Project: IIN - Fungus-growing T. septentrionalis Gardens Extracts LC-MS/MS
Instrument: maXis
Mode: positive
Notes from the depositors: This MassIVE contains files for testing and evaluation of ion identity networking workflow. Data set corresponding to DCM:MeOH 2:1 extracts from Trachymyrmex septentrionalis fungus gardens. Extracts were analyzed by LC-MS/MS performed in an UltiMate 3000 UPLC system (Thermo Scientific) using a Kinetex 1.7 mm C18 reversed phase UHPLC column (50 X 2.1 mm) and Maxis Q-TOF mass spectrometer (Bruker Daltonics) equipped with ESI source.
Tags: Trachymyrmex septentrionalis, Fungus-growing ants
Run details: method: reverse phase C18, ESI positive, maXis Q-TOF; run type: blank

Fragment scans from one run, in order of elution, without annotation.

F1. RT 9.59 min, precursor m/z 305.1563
285.131(100); 217.906(73); 303.176(69); 302.216(45); 247.129(33)

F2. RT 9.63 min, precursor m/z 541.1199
541.124(100); 300.064(7); 299.066(5); 302.062(4); 208.034(3); 327.969(3); 297.076(3); 221.083(3)
284.052(2); 365.786(2); 223.091(2); 282.010(2); 325.086(2); 224.087(2); 282.062(2); 281.048(2)
167.057(2); 473.411(2); 282.256(2); 202.091(2); 265.033(2); 266.005(2)

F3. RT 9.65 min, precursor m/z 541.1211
541.120(100); 283.051(4); 299.063(3); 301.062(3); 148.065(1); 282.052(1); 418.035(1); 328.961(1)
345.990(1); 284.051(1); 300.065(1); 417.039(1); 207.032(1); 149.046(1); 167.079(1); 149.060(1)
302.066(1); 225.036(1); 167.059(1); 150.047(1); 147.066(1); 321.079(1)

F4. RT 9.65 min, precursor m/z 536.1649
299.062(100); 281.051(66); 167.057(42); 300.062(41); 149.045(38); 326.965(22); 239.094(19); 344.976(19)
282.049(19); 223.062(17); 301.059(16); 283.051(16); 225.042(15); 416.040(14); 415.031(14); 147.067(12)
341.023(8); 346.977(8); 359.026(8); 345.988(8); 221.086(7); 355.065(7)

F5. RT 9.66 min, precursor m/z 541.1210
301.053(100); 283.041(74); 299.066(71); 149.041(56); 302.087(50); 300.081(49); 281.050(48); 149.063(46)
284.041(40); 167.068(40); 169.058(39); 226.039(35); 299.043(34); 418.063(34); 302.056(33); 419.072(33)
282.269(33); 227.040(30); 282.046(29); 346.992(27); 242.088(26); 282.287(24)

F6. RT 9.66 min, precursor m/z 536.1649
299.060(100); 281.055(49); 149.054(26); 300.059(23); 167.066(21); 326.954(21); 415.038(20); 225.045(19)
344.980(16); 147.068(15); 282.040(15); 239.091(15); 239.120(13); 326.996(11); 301.055(10); 282.070(9)
359.056(9); 503.119(9); 150.043(9); 221.076(9); 341.006(8); 358.998(8)

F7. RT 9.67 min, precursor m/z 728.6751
282.276(100); 310.313(76); 710.648(58); 264.263(42); 300.286(38); 292.302(35); 710.714(33); 692.650(31)
328.315(21); 318.306(21); 95.086(19); 712.715(17); 265.246(17); 674.663(17); 693.669(16); 283.284(16)
265.272(16); 283.259(15); 278.293(15); 135.127(15); 711.615(13); 406.368(13)

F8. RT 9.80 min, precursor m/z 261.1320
109.095(100); 113.056(91); 259.116(81); 193.867(75); 190.871(67); 192.858(61); 203.882(60); 184.122(57)
196.022(50); 202.092(45); 256.894(44); 245.112(37)

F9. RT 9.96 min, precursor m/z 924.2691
355.070(100); 371.101(43); 359.029(38); 356.070(34); 429.089(33); 299.063(26); 223.065(25); 357.071(24)
372.103(21); 341.016(19); 285.011(18); 281.052(14); 430.090(11); 445.124(11); 373.102(10); 225.046(10)
446.119(9); 167.057(8); 360.025(8); 297.084(8); 300.063(8); 431.088(8)

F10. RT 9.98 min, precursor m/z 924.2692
355.070(100); 371.101(30); 356.071(30); 359.030(25); 429.088(24); 299.061(22); 357.067(19); 341.018(19)
430.089(15); 223.066(14); 281.054(14); 285.010(14); 372.099(12); 445.118(12); 267.002(9); 373.089(8)
300.059(8); 282.059(7); 360.030(7); 297.082(6); 415.038(6); 446.124(6)

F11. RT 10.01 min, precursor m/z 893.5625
539.242(100); 540.246(42); 893.557(29); 615.255(28); 616.264(6); 541.254(5); 584.242(5); 239.096(4)

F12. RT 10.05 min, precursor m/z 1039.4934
871.573(100); 872.608(74); 872.576(64); 593.280(34); 873.614(24); 594.293(16); 299.071(14); 217.107(12)
592.307(12); 575.119(10); 787.127(10); 592.362(9); 871.474(9); 397.372(8); 661.413(8); 533.254(8)
591.260(8); 853.538(8); 871.707(8); 872.077(7); 709.474(7); 821.393(5)

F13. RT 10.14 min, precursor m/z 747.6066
747.603(100); 195.005(11); 97.100(11); 127.083(9); 689.312(8); 744.167(8); 745.580(8); 568.232(8)
611.216(8); 139.153(8); 248.083(7); 514.471(7); 215.178(7); 176.989(7); 632.460(7); 160.082(7)
584.907(7); 678.332(7); 301.133(6); 744.474(6); 708.714(6); 645.952(6)

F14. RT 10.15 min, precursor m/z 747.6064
747.614(100); 313.272(14); 744.176(13); 360.020(10); 137.134(9); 486.971(8); 686.812(8); 745.190(8)
109.099(8); 438.237(7); 744.531(7); 194.998(7); 745.750(7); 588.988(7); 607.897(7); 621.913(7)
708.635(6); 461.948(6); 564.483(5); 214.991(5); 540.937(5); 701.428(5)

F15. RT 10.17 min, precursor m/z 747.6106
747.607(100); 137.102(12); 484.978(10); 201.125(9); 326.047(8); 429.086(8); 465.223(8); 745.591(8)
745.635(8); 339.104(8); 384.170(8); 408.384(8); 445.279(7); 308.321(7); 607.574(6); 313.277(6)
526.486(6); 111.042(6); 275.018(6); 710.610(6); 215.136(6); 169.974(6)

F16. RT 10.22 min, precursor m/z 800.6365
732.648(100); 733.653(48); 254.138(17); 734.679(15); 552.294(14); 741.045(13); 743.628(13); 491.244(12)
745.497(12); 687.405(12); 445.000(11); 501.165(11); 432.496(10); 239.086(10); 573.535(10); 436.975(10)
151.147(10); 468.066(10); 541.132(10); 629.908(10); 190.904(10); 753.615(10)

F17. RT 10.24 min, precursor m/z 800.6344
732.645(100); 734.638(23); 120.967(20); 733.652(16); 733.578(10); 346.232(10); 687.599(9); 283.166(9)
565.394(8); 616.879(8); 248.042(8); 735.053(8); 798.606(8); 751.378(8); 258.074(7); 382.239(7)
634.484(7); 434.309(7); 468.098(7); 214.082(7); 246.096(6); 630.850(6)

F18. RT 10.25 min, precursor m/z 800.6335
732.647(100); 733.671(41); 797.300(23); 734.634(17); 733.598(15); 186.073(15); 213.016(14); 650.848(14)
754.637(13); 229.004(12); 366.254(12); 367.169(12); 185.045(11); 696.467(10); 756.513(9); 616.986(9)
312.062(9); 755.639(9); 212.107(8); 459.017(8); 539.277(8); 642.196(8)

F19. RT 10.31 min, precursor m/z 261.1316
261.134(100); 230.871(18); 193.877(15); 136.086(15); 204.150(11); 259.282(8); 210.881(8); 152.115(5)
156.082(5)

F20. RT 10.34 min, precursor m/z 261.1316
261.134(100); 220.875(14); 203.041(9); 259.124(8); 169.936(6); 230.864(5); 167.068(5); 186.097(4)

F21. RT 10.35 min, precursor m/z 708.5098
607.393(100); 551.327(85); 495.266(84); 663.449(66); 608.393(46); 552.330(45); 496.265(29); 664.471(23)
439.198(17); 497.276(11); 495.212(8); 440.209(8); 553.328(6); 383.140(6); 692.655(6); 665.471(5)
248.233(5); 666.463(4); 262.255(4); 609.384(4)

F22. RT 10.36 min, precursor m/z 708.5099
551.328(100); 495.268(78); 607.390(71); 496.273(33); 552.334(30); 663.455(23); 608.393(23); 439.201(18)
664.459(8); 497.280(8); 440.210(8); 665.446(7); 262.254(5); 553.336(5)

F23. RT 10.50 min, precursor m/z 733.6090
701.591(100); 702.620(44); 702.578(27); 575.514(26); 217.083(24); 446.882(24); 731.565(22); 421.010(21)
348.942(20); 624.922(20); 703.582(20); 473.329(19); 515.380(19); 689.447(19); 244.143(18); 322.028(18)
712.966(18); 653.161(17); 516.956(16); 301.143(14); 698.471(14); 405.187(14)

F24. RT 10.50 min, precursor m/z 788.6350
720.643(100); 721.658(43); 107.967(25); 786.518(13); 786.782(11); 184.073(11); 270.137(11); 722.677(10)
226.957(9); 739.434(9); 341.303(8); 785.523(8); 277.219(7); 371.110(7); 519.511(7); 430.978(7)
633.387(6); 741.087(6); 786.027(6); 467.087(6); 559.499(6); 401.265(6)

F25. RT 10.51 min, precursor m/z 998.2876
355.069(100); 359.036(38); 356.071(34); 299.065(34); 371.098(29); 285.012(21); 357.069(19); 429.080(18)
360.029(18); 281.052(17); 300.058(13); 431.088(13); 430.092(13); 342.023(12); 225.046(12); 223.059(12)
373.089(10); 445.122(10); 295.105(9); 361.017(9); 341.032(9); 239.092(7)

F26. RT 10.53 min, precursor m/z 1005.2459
1003.253(100); 1005.247(68); 356.067(19); 358.063(12); 223.059(12); 1003.328(12); 372.100(12); 287.015(9)
447.135(9); 424.116(8); 355.069(7); 390.176(7); 873.086(7); 281.054(6); 778.048(6); 282.056(6)
418.042(6); 373.091(5); 343.030(5); 346.018(5); 267.001(5); 224.061(5)

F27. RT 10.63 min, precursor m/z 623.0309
623.034(100); 540.005(72); 477.988(57); 558.015(18); 455.989(17); 352.943(16); 353.957(14); 292.924(13)
415.966(12); 331.949(12); 393.971(12); 559.021(11); 457.985(11); 288.991(11); 206.970(10); 414.984(9)
619.366(9); 475.989(9); 577.265(9); 621.419(9); 311.015(9); 290.937(8)

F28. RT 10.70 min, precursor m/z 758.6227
690.639(100); 691.647(23); 690.551(14); 212.995(13); 112.073(12); 690.267(11); 405.342(10); 737.035(10)
442.003(10); 175.143(10); 757.012(10); 190.163(9); 585.908(9); 189.072(9); 295.236(8); 369.985(8)
304.954(8); 572.516(8); 691.702(8); 377.175(8); 756.476(7); 433.017(7)

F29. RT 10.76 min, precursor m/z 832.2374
355.070(100); 359.029(32); 281.048(29); 285.010(27); 299.059(21); 344.971(20); 341.014(20); 295.099(19)
221.081(17); 401.979(17); 239.093(16); 306.889(14); 803.564(14); 147.068(13); 184.979(12); 243.059(12)
301.059(12); 662.132(12); 342.993(12); 430.099(12); 830.710(12); 314.094(11)

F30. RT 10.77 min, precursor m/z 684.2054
359.029(100); 239.099(66); 341.017(59); 355.067(46); 429.092(44); 225.043(41); 267.000(35); 299.062(33)
149.043(32); 356.068(30); 285.010(30); 361.025(26); 343.009(25); 167.056(25); 430.089(22); 342.022(21)
207.035(21); 221.086(20); 360.027(16); 357.065(13); 147.065(13); 401.984(11)

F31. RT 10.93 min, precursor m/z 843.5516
565.244(100); 566.253(31); 504.274(19); 142.947(16); 503.230(15); 297.947(14); 839.506(14); 567.253(13)
688.007(13); 300.974(13); 822.877(12); 585.491(12); 639.499(12); 161.020(12); 524.191(12); 775.644(12)
839.724(12); 301.003(11); 439.024(11); 514.380(11); 772.760(11); 501.226(10)

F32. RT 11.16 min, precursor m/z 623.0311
623.024(100); 558.016(54); 477.991(47); 540.008(37); 413.970(21); 393.969(15); 455.994(13); 475.999(12)
371.964(12); 541.000(10); 331.949(10); 152.984(9); 333.955(9); 191.960(8); 373.957(8); 456.989(7)
415.005(7); 206.960(7); 247.934(7); 320.862(7); 249.950(7); 619.285(6)

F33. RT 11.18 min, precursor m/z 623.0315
623.036(100); 540.013(94); 393.972(34); 475.989(28); 558.017(25); 477.999(21); 274.913(18); 541.001(18)
413.977(16); 291.932(16); 432.005(13); 208.974(11); 266.987(10); 227.940(10); 333.949(10); 557.271(10)
396.007(10); 245.980(10); 541.059(10); 307.995(9); 486.279(9); 231.094(9)

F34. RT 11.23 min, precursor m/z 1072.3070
355.075(100); 371.095(55); 356.070(38); 359.022(25); 357.070(23); 503.109(23); 225.042(21); 299.058(20)
341.024(19); 430.082(19); 431.082(17); 285.005(17); 282.052(16); 182.189(14); 167.051(14); 372.091(14)
149.041(14); 362.947(13); 575.014(13); 239.093(13); 298.087(12); 300.069(12)

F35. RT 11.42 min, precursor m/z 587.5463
587.540(100); 217.083(12); 427.184(10); 231.137(9); 329.122(9); 299.013(8); 286.996(8); 585.408(7)
569.370(7); 444.465(5); 584.524(5); 216.927(4); 360.337(4); 585.454(4); 547.003(3); 519.267(3)
584.934(3)

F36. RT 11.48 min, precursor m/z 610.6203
310.306(100); 282.279(61); 299.306(58); 327.341(26); 300.305(19); 377.177(19); 327.697(16); 309.330(16)
507.007(15); 191.064(14); 311.292(14); 309.291(13); 607.279(13); 284.949(13); 424.961(13); 299.361(12)
281.922(11); 181.025(11); 565.551(11); 287.084(10); 545.015(10); 328.323(8)

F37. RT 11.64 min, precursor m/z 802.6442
734.666(100); 735.667(46); 736.659(18); 325.239(9); 664.999(8); 420.986(8); 736.702(7); 120.965(7)
734.955(7); 563.203(7); 716.642(6); 337.233(6); 255.931(6); 495.399(6); 732.655(6); 743.465(6)
601.038(6); 733.565(6); 800.640(6); 753.432(5); 575.509(5); 380.992(5)

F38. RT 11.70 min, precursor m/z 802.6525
734.665(100); 735.672(34); 736.659(22); 362.268(10); 599.501(10); 226.939(9); 314.984(8); 422.962(8)
733.606(8); 286.989(8); 705.686(7); 799.014(7); 239.973(6); 149.139(6); 781.550(6); 405.025(6)
737.662(6); 518.985(6); 765.017(6); 800.538(6); 500.070(6); 697.311(5)

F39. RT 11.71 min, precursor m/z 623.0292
540.013(100); 623.032(71); 477.991(54); 558.020(37); 331.954(36); 455.992(33); 559.026(27); 476.010(27)
393.976(25); 541.005(23); 415.970(21); 413.996(18); 269.931(16); 288.932(16); 621.415(16); 353.947(15)
373.963(15); 125.992(14); 352.029(14); 416.045(14); 207.943(13); 274.929(13)

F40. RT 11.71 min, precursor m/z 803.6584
734.665(100); 735.664(61); 736.686(23); 545.384(13); 499.104(12); 272.122(11); 366.055(11); 364.992(11)
229.060(10); 477.027(10); 325.167(10); 381.015(10); 430.908(10); 124.117(10); 725.945(9); 733.628(9)
383.002(8); 415.316(8); 755.394(8); 731.977(8); 378.332(8); 732.626(8)

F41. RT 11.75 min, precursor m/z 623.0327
623.034(100); 540.008(83); 558.012(29); 477.998(27); 413.975(19); 181.961(17); 184.968(17); 192.974(14)
247.925(14); 311.936(14); 191.958(14); 475.994(14); 559.024(13); 415.974(13); 620.632(13); 442.391(13)
310.183(13); 290.971(12); 498.010(12); 331.988(12); 478.878(12); 367.758(11)

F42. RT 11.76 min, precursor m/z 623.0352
623.029(100); 540.005(71); 558.018(63); 393.973(30); 477.984(30); 351.967(21); 475.985(20); 331.954(19)
455.989(18); 270.982(18); 124.002(15); 227.995(15); 271.941(14); 352.939(14); 478.220(14); 347.202(13)
621.391(13); 423.241(13); 253.998(13); 557.902(13); 229.930(12); 274.944(12)

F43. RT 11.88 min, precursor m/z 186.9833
116.973(100); 98.961(25); 128.959(16); 160.994(14); 101.969(13); 161.102(13); 118.965(12); 119.968(12)
129.983(12); 127.974(9); 159.067(8); 117.055(6); 126.967(6); 118.013(4); 121.972(4)

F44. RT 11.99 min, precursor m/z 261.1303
261.133(100); 167.998(17); 122.936(17); 203.175(15); 177.140(15); 157.071(14); 259.192(10); 174.864(10)
141.005(9); 220.876(9); 192.870(8)

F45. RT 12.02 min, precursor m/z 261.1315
261.133(100); 162.104(12); 117.079(8); 122.960(7); 186.040(6); 231.865(3)

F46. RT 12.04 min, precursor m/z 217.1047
135.919(100); 176.115(86); 160.081(84); 146.092(58)

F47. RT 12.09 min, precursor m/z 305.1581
305.159(100); 111.081(12); 113.040(8); 190.146(8); 303.145(6); 266.169(6); 303.182(6); 266.064(5)
240.016(5)

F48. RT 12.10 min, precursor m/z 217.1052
217.104(100); 159.075(11); 119.087(9); 177.121(8); 162.094(7); 133.928(6); 200.113(6); 215.158(6)
173.076(5); 147.095(5)

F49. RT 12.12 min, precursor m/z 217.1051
217.104(100); 175.116(8); 130.088(6); 160.103(5); 200.127(5)

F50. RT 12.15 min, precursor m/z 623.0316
623.034(100); 540.004(94); 477.994(49); 558.020(34); 455.992(22); 413.982(19); 393.974(17); 351.955(17)
475.970(15); 541.005(13); 539.951(13); 457.976(12); 269.938(11); 331.948(11); 542.006(10); 292.920(9)
493.991(9); 289.940(9); 333.946(9); 167.991(9); 309.952(8); 621.428(8)

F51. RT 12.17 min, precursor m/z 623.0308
623.030(100); 540.005(84); 477.992(36); 558.021(24); 413.981(21); 455.993(20); 393.969(16); 457.989(16)
415.967(13); 475.994(12); 541.012(10); 373.966(8); 206.974(7); 349.975(7); 289.949(6); 245.937(6)
559.025(6); 351.961(6); 123.997(6); 311.954(6); 371.964(5); 414.958(5)

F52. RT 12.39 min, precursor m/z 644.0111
470.654(100); 519.991(73); 325.913(61); 169.102(59); 581.725(59); 422.878(56); 498.212(55); 474.849(53)
415.793(52); 265.874(50); 255.830(48); 463.809(48); 326.774(47); 620.544(46); 336.879(45); 641.964(44)
310.914(44); 115.964(43); 420.738(43); 416.784(40); 513.673(40); 546.117(37)

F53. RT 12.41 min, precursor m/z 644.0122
644.009(100); 322.839(16); 154.892(13); 622.042(13); 250.949(13); 378.183(12); 525.665(12); 242.899(12)
338.855(11); 159.973(11); 475.994(11); 242.877(11); 372.007(11); 204.906(11); 284.878(11); 246.861(10)
282.899(10); 265.255(10); 418.804(10); 123.061(9); 481.913(9); 501.697(9)

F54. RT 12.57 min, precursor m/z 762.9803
677.959(100); 602.020(41); 695.977(37); 721.943(35); 739.952(32); 540.009(20); 678.967(13); 677.888(13)
637.970(9); 675.976(7); 719.958(7); 451.656(7); 485.905(7); 215.925(7); 540.997(7); 696.978(7)
462.908(7); 622.020(6); 323.819(6); 393.975(6); 593.968(6); 477.998(6)

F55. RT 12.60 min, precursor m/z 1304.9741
701.959(100); 703.963(45); 711.955(37); 702.960(32); 1304.972(29); 622.033(18); 683.950(15); 704.963(14)
713.951(13); 685.948(10); 712.957(8); 711.902(8); 834.216(7); 683.908(6); 851.897(5); 1116.180(5)
704.895(5); 230.886(5); 126.899(5); 731.932(5); 1191.382(4); 228.898(4)

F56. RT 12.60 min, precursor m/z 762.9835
677.961(100); 695.978(43); 721.946(37); 602.021(30); 540.007(16); 678.968(15); 739.968(14); 457.981(13)
622.030(12); 675.951(11); 694.002(9); 318.789(9); 477.985(8); 481.997(8); 230.876(8); 302.830(7)
603.034(7); 309.916(7); 435.974(7); 584.831(7); 413.980(7); 250.934(7)

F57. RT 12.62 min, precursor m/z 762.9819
677.966(100); 721.955(73); 739.970(56); 695.965(42); 602.017(35); 675.965(18); 705.968(17); 696.982(15)
722.956(14); 477.987(14); 540.001(14); 677.881(14); 603.030(11); 678.968(11); 272.845(10); 520.000(10)
456.007(9); 740.947(9); 174.905(9); 695.824(8); 582.007(8); 228.893(8)

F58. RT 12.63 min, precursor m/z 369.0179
323.026(100); 342.169(95); 200.866(92); 269.838(91); 253.905(83); 229.035(81); 360.234(81); 170.997(78)
273.802(71); 206.895(70); 355.953(70); 257.887(69); 235.240(67); 165.003(66); 310.985(62); 318.794(62)
169.010(59); 251.922(58); 327.807(56); 322.920(50)

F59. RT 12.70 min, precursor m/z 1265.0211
644.006(100); 622.028(20); 645.041(17); 705.984(9); 758.006(9); 594.577(7); 621.969(7); 575.407(7)
440.207(7); 837.045(6); 680.001(6); 357.001(6); 629.089(6); 230.902(6); 595.138(6); 695.959(6)
776.428(6); 530.728(5); 855.232(5); 373.077(5); 1028.435(5); 1074.518(5)

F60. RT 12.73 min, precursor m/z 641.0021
602.024(100); 312.681(20); 214.923(17); 495.303(16); 247.863(15); 555.302(15); 347.843(13); 498.006(13)
603.018(12); 622.014(12); 563.999(12); 293.843(11); 513.411(11); 540.028(11); 539.985(11); 480.786(10)
562.693(10); 557.675(10); 375.748(10); 595.964(10); 620.964(10); 443.154(9)

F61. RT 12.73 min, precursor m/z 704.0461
644.012(100); 622.030(17); 645.012(16); 602.006(14); 456.004(14); 575.980(13); 518.004(12); 214.917(11)
643.954(11); 640.999(9); 410.737(9); 484.717(8); 318.875(8); 609.749(8); 456.783(8); 637.990(8)
571.085(7); 466.818(7); 620.010(7); 685.005(7); 345.889(7); 585.810(7)

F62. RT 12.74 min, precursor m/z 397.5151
115.961(100); 133.969(36); 298.975(24); 316.980(20); 373.965(19); 117.961(16); 329.964(15); 353.964(14)
395.962(14); 393.978(14); 284.979(13); 295.088(13); 338.984(13); 116.963(12); 286.969(11); 147.950(11)
297.963(11); 266.962(11); 372.947(10); 375.968(10); 302.334(10); 311.958(10)

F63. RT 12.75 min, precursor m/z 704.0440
644.013(100); 383.750(13); 622.044(11); 641.013(11); 563.661(10); 681.940(10); 475.104(9); 685.982(9)
632.500(8); 530.092(8); 557.848(8); 400.012(7); 433.756(7); 695.945(7); 645.000(7); 374.771(7)
619.796(7); 390.800(7); 471.189(7); 518.327(6); 493.068(6); 621.596(6)
